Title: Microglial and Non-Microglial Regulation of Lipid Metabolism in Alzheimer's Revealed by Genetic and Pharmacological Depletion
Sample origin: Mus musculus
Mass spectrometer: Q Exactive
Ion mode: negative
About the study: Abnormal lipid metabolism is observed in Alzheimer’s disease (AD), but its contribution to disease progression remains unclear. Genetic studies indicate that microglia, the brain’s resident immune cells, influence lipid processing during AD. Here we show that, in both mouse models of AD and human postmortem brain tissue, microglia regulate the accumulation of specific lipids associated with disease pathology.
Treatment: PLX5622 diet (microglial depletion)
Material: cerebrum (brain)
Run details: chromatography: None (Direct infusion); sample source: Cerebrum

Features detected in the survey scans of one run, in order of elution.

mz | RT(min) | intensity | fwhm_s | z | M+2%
596.470 | 2.15 | 2.4e4 | 4 | - | -
586.349 | 2.15 | 2.3e4 | 10 | - | -
894.887 | 2.15 | 2.3e4 | 7 | - | -
993.924 | 2.16 | 4.4e4 | 4 | - | -
563.955 | 2.16 | 3.1e4 | 9 | - | -
610.951 | 2.17 | 1.8e4 | 6 | - | -
795.441 | 2.19 | 1.3e4 | 8 | - | -
874.605 | 2.20 | 1.7e4 | 11 | - | -
621.287 | 2.20 | 1.7e4 | 4 | - | -
819.515 | 2.21 | 3.1e4 | 5 | - | -
911.889 | 2.21 | 3.0e4 | 9 | - | -
592.451 | 2.21 | 2.0e4 | 5 | - | -
645.910 | 2.21 | 1.8e4 | 4 | - | -
555.440 | 2.21 | 1.4e4 | 5 | - | -
817.501 | 2.21 | 1.3e4 | 4 | - | -
759.432 | 2.22 | 4.1e4 | 8 | - | -
605.455 | 2.22 | 2.4e4 | 8 | - | -
822.525 | 2.22 | 2.1e4 | 4 | - | -
593.950 | 2.22 | 2.1e4 | 8 | - | -
749.528 | 2.22 | 1.8e4 | 3 | - | -
974.551 | 2.22 | 1.7e4 | 4 | - | -
754.573 | 2.22 | 1.4e4 | 4 | - | -
772.986 | 2.28 | 5.0e4 | 3 | - | -
759.977 | 2.28 | 4.7e4 | 3 | - | -
893.932 | 2.28 | 4.1e4 | 4 | - | -
817.932 | 2.28 | 4.0e4 | 4 | - | -
784.484 | 2.28 | 4.0e4 | 4 | 2 | -
861.892 | 2.28 | 3.6e4 | 5 | - | -
733.483 | 2.28 | 3.5e4 | 5 | - | -
678.906 | 2.28 | 3.5e4 | 5 | - | -
734.939 | 2.28 | 3.3e4 | 4 | - | -
557.309 | 2.28 | 3.3e4 | 4 | - | -
749.531 | 2.28 | 3.2e4 | 5 | - | -
780.948 | 2.28 | 3.2e4 | 9 | - | -
774.497 | 2.28 | 3.1e4 | 3 | - | -
975.420 | 2.28 | 3.1e4 | 3 | - | -
678.463 | 2.28 | 3.1e4 | 5 | - | -
644.385 | 2.28 | 3.1e4 | 13 | - | -
892.642 | 2.28 | 2.9e4 | 3 | - | -
565.537 | 2.28 | 2.9e4 | 6 | - | -
997.824 | 2.28 | 2.7e4 | 6 | - | -
802.406 | 2.28 | 2.7e4 | 5 | - | -
812.443 | 2.28 | 2.6e4 | 4 | - | -
642.447 | 2.28 | 2.6e4 | 9 | - | -
562.518 | 2.28 | 2.6e4 | 6 | - | -
826.548 | 2.28 | 2.6e4 | 4 | - | -
711.901 | 2.28 | 2.5e4 | 10 | - | -
593.492 | 2.28 | 2.4e4 | 9 | - | -
550.518 | 2.28 | 2.4e4 | 9 | - | -
722.338 | 2.28 | 2.4e4 | 8 | - | -
564.278 | 2.28 | 2.4e4 | 4 | - | -
730.546 | 2.28 | 2.4e4 | 7 | - | -
942.806 | 2.28 | 2.3e4 | 16 | - | -
765.524 | 2.28 | 2.3e4 | 8 | - | -
807.548 | 2.28 | 2.2e4 | 8 | - | -
781.531 | 2.28 | 2.1e4 | 5 | - | -
840.932 | 2.28 | 2.1e4 | 6 | - | -
710.468 | 2.28 | 2.0e4 | 6 | 2 | -
783.930 | 2.28 | 2.0e4 | 5 | - | -
740.008 | 2.28 | 2.0e4 | 3 | - | -
591.461 | 2.28 | 1.9e4 | 8 | - | -
618.447 | 2.28 | 1.9e4 | 3 | - | -
710.431 | 2.29 | 3.7e4 | 3 | - | -
587.319 | 2.29 | 3.5e4 | 4 | - | -
812.542 | 2.30 | 4.6e4 | 3 | - | -
728.903 | 2.30 | 3.1e4 | 5 | - | -
859.471 | 2.30 | 2.9e4 | 4 | - | -
813.732 | 2.30 | 2.8e4 | 5 | - | -
983.810 | 2.30 | 2.8e4 | 6 | - | -
744.552 | 2.30 | 2.7e4 | 4 | - | -
974.552 | 2.30 | 2.6e4 | 2 | - | -
704.405 | 2.30 | 2.4e4 | 16 | - | -
604.313 | 2.30 | 2.4e4 | 7 | - | -
592.479 | 2.30 | 2.4e4 | 4 | - | -
794.567 | 2.30 | 2.2e4 | 4 | - | -
576.469 | 2.30 | 2.1e4 | 4 | - | -
842.503 | 2.30 | 1.7e4 | 4 | - | -
685.515 | 2.31 | 1.4e4 | 4 | - | -
679.358 | 2.36 | 2.0e4 | 6 | - | -
976.782 | 2.36 | 1.8e4 | 6 | - | -
741.940 | 2.39 | 6.1e4 | 4 | - | -
812.541 | 2.39 | 5.4e4 | 4 | 1 | -
759.433 | 2.39 | 2.7e4 | 6 | - | -
559.471 | 2.39 | 2.6e4 | 5 | - | -
710.467 | 2.39 | 2.2e4 | 16 | - | -
555.440 | 2.39 | 2.2e4 | 4 | - | -
862.554 | 2.39 | 2.0e4 | 9 | - | -
939.091 | 2.39 | 1.9e4 | 5 | - | -
734.939 | 2.39 | 1.8e4 | 3 | - | -
922.918 | 2.39 | 1.5e4 | 7 | - | -
703.299 | 2.40 | 6.0e4 | 4 | 1 | -
879.498 | 2.40 | 6.0e4 | 4 | 1 | -
841.930 | 2.40 | 5.6e4 | 4 | - | -
772.986 | 2.40 | 5.3e4 | 3 | - | -
630.376 | 2.40 | 5.1e4 | 3 | - | -
924.922 | 2.40 | 4.2e4 | 4 | - | -
634.946 | 2.40 | 4.2e4 | 4 | - | -
809.430 | 2.40 | 3.4e4 | 4 | - | -
567.533 | 2.40 | 3.1e4 | 6 | - | -
993.423 | 2.40 | 2.5e4 | 5 | - | -
855.499 | 2.40 | 2.5e4 | 5 | - | -
565.537 | 2.40 | 2.4e4 | 5 | - | -
780.948 | 2.40 | 2.3e4 | 6 | - | -
605.455 | 2.40 | 2.3e4 | 4 | - | -
780.527 | 2.40 | 2.0e4 | 4 | - | -
933.921 | 2.40 | 2.0e4 | 7 | - | -
711.435 | 2.40 | 1.9e4 | 12 | - | -
822.525 | 2.40 | 1.7e4 | 5 | - | -
874.929 | 2.41 | 6.3e4 | 3 | - | -
812.540 | 2.41 | 5.4e4 | 5 | 1 | -
843.432 | 2.41 | 5.2e4 | 4 | - | -
725.489 | 2.41 | 5.2e4 | 5 | - | -
959.420 | 2.41 | 5.0e4 | 4 | 2 | -
650.941 | 2.41 | 4.5e4 | 4 | - | -
688.480 | 2.41 | 4.3e4 | 6 | - | -
710.445 | 2.41 | 4.3e4 | 6 | - | -
926.425 | 2.41 | 4.2e4 | 4 | - | -
859.426 | 2.41 | 4.2e4 | 3 | 2 | -
957.921 | 2.41 | 3.7e4 | 8 | - | -
568.437 | 2.41 | 3.6e4 | 4 | - | -
800.930 | 2.41 | 3.4e4 | 6 | - | -
876.933 | 2.41 | 3.4e4 | 15 | - | -
942.419 | 2.41 | 3.4e4 | 4 | - | -
678.402 | 2.41 | 3.4e4 | 9 | - | -
767.936 | 2.41 | 3.2e4 | 10 | - | -
604.324 | 2.41 | 3.1e4 | 3 | - | -
734.970 | 2.41 | 3.1e4 | 16 | - | -
763.000 | 2.41 | 2.9e4 | 5 | - | -
692.444 | 2.41 | 2.9e4 | 3 | - | -
712.484 | 2.41 | 2.8e4 | 19 | 2 | -
838.539 | 2.41 | 2.8e4 | 14 | - | -
600.944 | 2.41 | 2.7e4 | 12 | - | -
783.930 | 2.41 | 2.6e4 | 7 | - | -
733.483 | 2.41 | 2.5e4 | 5 | - | -
660.951 | 2.41 | 2.4e4 | 5 | - | -
674.942 | 2.41 | 2.3e4 | 15 | - | -
759.535 | 2.41 | 2.3e4 | 5 | - | -
730.545 | 2.41 | 2.2e4 | 4 | - | -
695.463 | 2.41 | 2.2e4 | 4 | - | -
796.986 | 2.41 | 2.2e4 | 4 | - | -
722.468 | 2.41 | 2.1e4 | 14 | - | -
809.612 | 2.41 | 2.1e4 | 4 | - | -
828.896 | 2.41 | 2.1e4 | 17 | - | -
659.450 | 2.41 | 2.1e4 | 8 | - | -
569.243 | 2.41 | 2.1e4 | 6 | - | -
621.287 | 2.41 | 2.0e4 | 7 | - | -
559.455 | 2.41 | 2.0e4 | 5 | - | -
607.456 | 2.41 | 2.0e4 | 9 | - | -
944.885 | 2.41 | 2.0e4 | 7 | - | -
861.593 | 2.41 | 2.0e4 | 4 | - | -
818.531 | 2.41 | 1.9e4 | 4 | - | -
600.510 | 2.41 | 1.9e4 | 13 | - | -
792.437 | 2.41 | 1.9e4 | 6 | - | -
835.488 | 2.41 | 1.9e4 | 5 | - | -
826.549 | 2.41 | 1.8e4 | 14 | - | -
918.489 | 2.41 | 1.7e4 | 10 | - | -
650.401 | 2.42 | 4.1e4 | 6 | - | -
817.932 | 2.42 | 3.9e4 | 5 | - | -
821.543 | 2.42 | 2.8e4 | 4 | - | -
577.261 | 2.42 | 2.6e4 | 4 | - | -
597.426 | 2.42 | 2.1e4 | 12 | - | -
613.952 | 2.42 | 2.0e4 | 9 | - | -
944.822 | 2.42 | 1.9e4 | 18 | - | -
850.521 | 2.42 | 1.8e4 | 12 | - | -
825.434 | 2.42 | 1.8e4 | 4 | - | -
994.941 | 2.42 | 1.7e4 | 4 | - | -
677.447 | 2.42 | 1.7e4 | 4 | - | -
906.925 | 2.42 | 1.7e4 | 6 | - | -
950.921 | 2.42 | 1.5e4 | 12 | - | -
557.455 | 2.42 | 1.5e4 | 3 | - | -
563.955 | 2.43 | 2.0e4 | 10 | - | -
742.441 | 2.43 | 1.7e4 | 3 | - | -
994.881 | 2.43 | 1.7e4 | 5 | - | -
760.467 | 2.46 | 1.2e4 | 3 | - | -
780.528 | 2.48 | 2.2e4 | 8 | 1 | -
983.080 | 2.49 | 1.6e4 | 5 | - | -
614.463 | 2.49 | 1.5e4 | 7 | - | -
747.495 | 2.49 | 1.1e4 | 4 | - | -
678.463 | 2.49 | 2.1e4 | 6 | - | -
976.782 | 2.49 | 2.0e4 | 6 | - | -
807.548 | 2.49 | 1.8e4 | 3 | - | -
892.643 | 2.49 | 1.8e4 | 10 | - | -
803.561 | 2.49 | 1.5e4 | 8 | - | -
796.511 | 2.49 | 1.5e4 | 5 | - | -
902.636 | 2.49 | 1.4e4 | 5 | - | -
913.578 | 2.49 | 1.2e4 | 8 | - | -
892.531 | 2.49 | 1.1e4 | 4 | - | -
893.619 | 2.50 | 1.8e4 | 3 | - | -
795.548 | 2.50 | 1.3e4 | 5 | - | -
694.601 | 2.51 | 1.7e4 | 4 | - | -
578.273 | 2.53 | 4.6e4 | 16 | - | -
973.835 | 2.53 | 1.2e4 | 7 | - | -
642.447 | 2.54 | 1.5e4 | 4 | - | -
625.953 | 2.54 | 1.4e4 | 5 | - | -
751.000 | 2.55 | 6.3e4 | 6 | - | -
691.943 | 2.55 | 6.2e4 | 4 | - | -
747.978 | 2.55 | 6.1e4 | 5 | - | -
723.476 | 2.55 | 4.8e4 | 4 | - | -
772.484 | 2.55 | 4.4e4 | 7 | - | -
607.471 | 2.55 | 4.0e4 | 2 | - | -
711.476 | 2.55 | 3.8e4 | 4 | - | -
722.512 | 2.55 | 2.7e4 | 6 | - | -
812.443 | 2.55 | 2.1e4 | 7 | - | -
834.947 | 2.55 | 2.0e4 | 18 | - | -
628.909 | 2.55 | 2.0e4 | 15 | - | -
591.461 | 2.55 | 1.8e4 | 5 | - | -
730.545 | 2.55 | 1.7e4 | 5 | - | -
582.516 | 2.55 | 1.7e4 | 6 | - | -
818.839 | 2.56 | 1.8e4 | 23 | - | -
911.558 | 2.56 | 1.7e4 | 10 | - | -
645.910 | 2.56 | 1.6e4 | 8 | - | -
758.386 | 2.56 | 1.5e4 | 9 | - | -
760.468 | 2.56 | 1.4e4 | 4 | - | -
922.919 | 2.56 | 1.3e4 | 7 | - | -
806.931 | 2.56 | 1.6e4 | 15 | - | -
757.935 | 2.56 | 1.3e4 | 4 | - | -
994.941 | 2.57 | 2.3e4 | 8 | - | -
739.379 | 2.57 | 1.7e4 | 6 | - | -
929.134 | 2.57 | 1.6e4 | 3 | - | -
608.283 | 2.57 | 1.6e4 | 5 | - | -
578.913 | 2.57 | 1.3e4 | 4 | - | -
812.542 | 2.58 | 5.3e4 | 9 | - | -
861.592 | 2.58 | 2.5e4 | 6 | - | -
770.504 | 2.58 | 2.4e4 | 14 | - | -
656.941 | 2.58 | 2.3e4 | 6 | - | -
989.088 | 2.58 | 1.9e4 | 4 | - | -
722.970 | 2.58 | 1.8e4 | 3 | - | -
852.573 | 2.58 | 1.8e4 | 5 | - | -
621.287 | 2.58 | 1.6e4 | 6 | - | -
601.950 | 2.58 | 1.5e4 | 16 | - | -
685.515 | 2.58 | 1.3e4 | 5 | - | -
888.848 | 2.58 | 1.3e4 | 5 | - | -
734.469 | 2.59 | 3.7e4 | 10 | - | -
746.468 | 2.59 | 2.2e4 | 9 | - | -
762.999 | 2.59 | 2.0e4 | 4 | - | -
559.455 | 2.59 | 2.0e4 | 10 | - | -
784.936 | 2.59 | 1.8e4 | 9 | - | -
721.461 | 2.59 | 1.7e4 | 3 | - | -
651.405 | 2.59 | 1.6e4 | 9 | - | -
944.884 | 2.59 | 1.4e4 | 7 | - | -
613.952 | 2.60 | 1.7e4 | 5 | - | -
829.461 | 2.63 | 1.8e4 | 6 | - | -
692.445 | 2.64 | 1.4e4 | 5 | - | -
846.526 | 2.64 | 1.3e4 | 4 | - | -
812.540 | 2.65 | 5.4e4 | 6 | - | -
907.925 | 2.65 | 2.8e4 | 6 | - | -
639.461 | 2.65 | 2.6e4 | 7 | - | -
734.939 | 2.65 | 2.4e4 | 7 | - | -
678.906 | 2.65 | 2.3e4 | 2 | - | -
806.529 | 2.65 | 2.3e4 | 4 | - | -
933.920 | 2.65 | 2.3e4 | 9 | - | -
564.342 | 2.65 | 2.2e4 | 10 | - | -
630.957 | 2.65 | 1.9e4 | 7 | - | -
647.463 | 2.65 | 1.9e4 | 3 | - | -
618.447 | 2.65 | 1.9e4 | 5 | - | -
759.536 | 2.65 | 1.9e4 | 7 | - | -
585.451 | 2.65 | 1.8e4 | 9 | - | -
562.518 | 2.65 | 1.8e4 | 5 | - | -
584.416 | 2.65 | 1.8e4 | 7 | - | -
892.424 | 2.65 | 1.7e4 | 3 | - | -
655.419 | 2.65 | 1.7e4 | 5 | - | -
771.476 | 2.65 | 1.7e4 | 7 | - | -
998.829 | 2.65 | 1.6e4 | 5 | - | -
950.920 | 2.65 | 1.6e4 | 3 | - | -
742.441 | 2.65 | 1.5e4 | 7 | - | -
917.926 | 2.65 | 1.4e4 | 4 | - | -
747.496 | 2.65 | 1.4e4 | 3 | - | -
575.466 | 2.69 | 5.0e4 | 5 | - | -
785.700 | 2.69 | 3.9e4 | 2 | - | -
813.732 | 2.69 | 3.5e4 | 3 | - | -
942.805 | 2.69 | 3.2e4 | 6 | 1 | -
565.537 | 2.69 | 2.5e4 | 6 | - | -
794.568 | 2.69 | 2.3e4 | 6 | - | -
802.406 | 2.69 | 2.2e4 | 3 | - | -
768.544 | 2.69 | 2.2e4 | 3 | - | -
600.510 | 2.69 | 2.2e4 | 5 | - | -
819.516 | 2.69 | 2.0e4 | 6 | - | -
914.531 | 2.69 | 2.0e4 | 6 | - | -
874.605 | 2.69 | 1.9e4 | 8 | - | -
877.625 | 2.69 | 1.7e4 | 4 | - | -
744.552 | 2.69 | 1.6e4 | 6 | - | -
621.450 | 2.69 | 1.5e4 | 3 | - | -
663.949 | 2.70 | 1.9e4 | 9 | - | -
856.568 | 2.70 | 1.6e4 | 3 | - | -
724.940 | 2.74 | 2.8e4 | 6 | - | -
900.923 | 2.74 | 2.0e4 | 15 | - | -
605.455 | 2.74 | 1.9e4 | 16 | - | -
629.337 | 2.74 | 1.7e4 | 10 | - | -
551.954 | 2.74 | 1.6e4 | 6 | - | -
741.941 | 2.75 | 5.9e4 | 3 | - | -
810.437 | 2.75 | 2.5e4 | 5 | - | -
812.578 | 2.75 | 2.0e4 | 10 | - | -
796.986 | 2.75 | 2.0e4 | 4 | - | -
826.549 | 2.75 | 1.7e4 | 4 | - | -
668.961 | 2.75 | 1.7e4 | 4 | - | -
664.426 | 2.75 | 1.4e4 | 6 | - | -
578.912 | 2.75 | 1.4e4 | 5 | - | -
861.891 | 2.75 | 1.3e4 | 4 | - | -
658.937 | 2.77 | 1.9e4 | 4 | - | -
563.955 | 2.77 | 1.7e4 | 10 | - | -
771.978 | 2.77 | 2.0e4 | 6 | - | -
812.541 | 2.78 | 5.8e4 | 12 | 1 | -
819.516 | 2.78 | 1.7e4 | 5 | - | -
886.604 | 2.79 | 6.1e4 | 3 | 1 | -
772.526 | 2.79 | 5.8e4 | 20 | - | -
764.522 | 2.79 | 5.8e4 | 3 | - | -
726.499 | 2.79 | 5.8e4 | 16 | 2 | -
581.513 | 2.79 | 5.1e4 | 5 | - | -
791.937 | 2.79 | 5.1e4 | 6 | - | -
772.986 | 2.79 | 4.8e4 | 6 | - | -
699.495 | 2.79 | 4.7e4 | 3 | 1 | -
565.518 | 2.79 | 4.7e4 | 3 | - | -
864.566 | 2.79 | 4.6e4 | 9 | - | -
773.993 | 2.79 | 4.5e4 | 11 | 2 | -
860.589 | 2.79 | 4.4e4 | 6 | 1 | -
587.318 | 2.79 | 4.4e4 | 6 | - | -
805.519 | 2.79 | 4.3e4 | 3 | 1 | -
782.495 | 2.79 | 4.2e4 | 3 | - | -
722.512 | 2.79 | 4.2e4 | 6 | - | -
882.847 | 2.79 | 4.0e4 | 6 | - | -
802.558 | 2.79 | 3.9e4 | 9 | - | -
830.532 | 2.79 | 3.9e4 | 3 | - | -
844.605 | 2.79 | 3.8e4 | 5 | 1 | -
784.484 | 2.79 | 3.6e4 | 5 | - | -
733.483 | 2.79 | 3.6e4 | 6 | - | -
647.464 | 2.79 | 3.5e4 | 4 | - | -
941.802 | 2.79 | 3.5e4 | 10 | - | -
959.923 | 2.79 | 3.4e4 | 5 | - | -
800.542 | 2.79 | 3.4e4 | 3 | - | -
703.192 | 2.79 | 3.2e4 | 7 | - | -
850.927 | 2.79 | 3.2e4 | 19 | - | -
728.376 | 2.79 | 3.2e4 | 4 | - | -
710.468 | 2.79 | 3.0e4 | 6 | - | -
770.950 | 2.79 | 3.0e4 | 6 | - | -
576.447 | 2.79 | 2.9e4 | 15 | - | -
678.463 | 2.79 | 2.8e4 | 7 | - | -
600.510 | 2.79 | 2.7e4 | 15 | - | -
655.309 | 2.79 | 2.6e4 | 4 | - | -
893.618 | 2.79 | 2.5e4 | 3 | - | -
976.783 | 2.79 | 2.4e4 | 5 | - | -
892.426 | 2.79 | 2.3e4 | 6 | - | -
729.455 | 2.79 | 2.2e4 | 7 | - | -
781.531 | 2.79 | 2.0e4 | 5 | - | -
856.508 | 2.79 | 1.9e4 | 4 | - | -
713.492 | 2.80 | 5.6e4 | 4 | 2 | -
630.376 | 2.80 | 5.1e4 | 3 | - | -
650.401 | 2.80 | 4.6e4 | 16 | - | -
821.514 | 2.80 | 4.6e4 | 4 | 1 | -
684.539 | 2.80 | 4.4e4 | 3 | - | -
917.486 | 2.80 | 3.8e4 | 5 | 1 | -
798.536 | 2.80 | 3.7e4 | 7 | - | -
575.466 | 2.80 | 3.7e4 | 5 | - | -
758.531 | 2.80 | 3.5e4 | 9 | - | -
717.939 | 2.80 | 3.5e4 | 3 | - | -
995.125 | 2.80 | 3.4e4 | 4 | - | -
782.432 | 2.80 | 3.4e4 | 5 | 1 | -
553.279 | 2.80 | 3.4e4 | 6 | - | -
633.331 | 2.80 | 3.3e4 | 9 | - | -
785.550 | 2.80 | 3.3e4 | 9 | - | -
557.308 | 2.80 | 3.3e4 | 5 | - | -
665.438 | 2.80 | 3.3e4 | 25 | - | -
800.931 | 2.80 | 3.1e4 | 4 | - | -
821.854 | 2.80 | 3.0e4 | 22 | - | -
983.810 | 2.80 | 3.0e4 | 5 | - | -
792.543 | 2.80 | 3.0e4 | 3 | - | -
812.443 | 2.80 | 3.0e4 | 3 | - | -
695.462 | 2.80 | 2.9e4 | 14 | - | -
712.986 | 2.80 | 2.9e4 | 3 | - | -
768.955 | 2.80 | 2.9e4 | 16 | - | -
859.471 | 2.80 | 2.8e4 | 5 | - | -
846.525 | 2.80 | 2.8e4 | 4 | - | -
813.732 | 2.80 | 2.8e4 | 5 | - | -
734.469 | 2.80 | 2.8e4 | 9 | 2 | -
789.476 | 2.80 | 2.7e4 | 4 | - | -
593.407 | 2.80 | 2.7e4 | 6 | - | -
596.470 | 2.80 | 2.6e4 | 7 | - | -
722.468 | 2.80 | 2.5e4 | 19 | - | -
802.405 | 2.80 | 2.5e4 | 4 | - | -
997.825 | 2.80 | 2.4e4 | 11 | - | -
809.612 | 2.80 | 2.3e4 | 7 | - | -
876.585 | 2.80 | 2.3e4 | 15 | - | -
794.567 | 2.80 | 2.1e4 | 4 | - | -
911.559 | 2.80 | 2.1e4 | 14 | - | -
627.450 | 2.80 | 2.1e4 | 7 | - | -
870.620 | 2.80 | 2.1e4 | 7 | - | -
655.419 | 2.80 | 2.0e4 | 10 | - | -
587.502 | 2.80 | 1.9e4 | 5 | - | -
637.445 | 2.80 | 1.8e4 | 15 | - | -
557.455 | 2.80 | 1.8e4 | 4 | - | -
921.848 | 2.81 | 5.0e4 | 20 | - | -
721.335 | 2.81 | 4.9e4 | 8 | 1 | -
591.476 | 2.81 | 4.9e4 | 3 | - | -
550.518 | 2.81 | 3.1e4 | 5 | - | -
956.921 | 2.81 | 2.6e4 | 10 | - | -
862.554 | 2.81 | 2.2e4 | 10 | - | -
589.460 | 2.81 | 2.0e4 | 12 | - | -
867.929 | 2.81 | 2.0e4 | 2 | - | -
806.931 | 2.81 | 1.7e4 | 7 | - | -
939.092 | 2.81 | 1.7e4 | 3 | - | -
913.580 | 2.81 | 1.6e4 | 15 | - | -
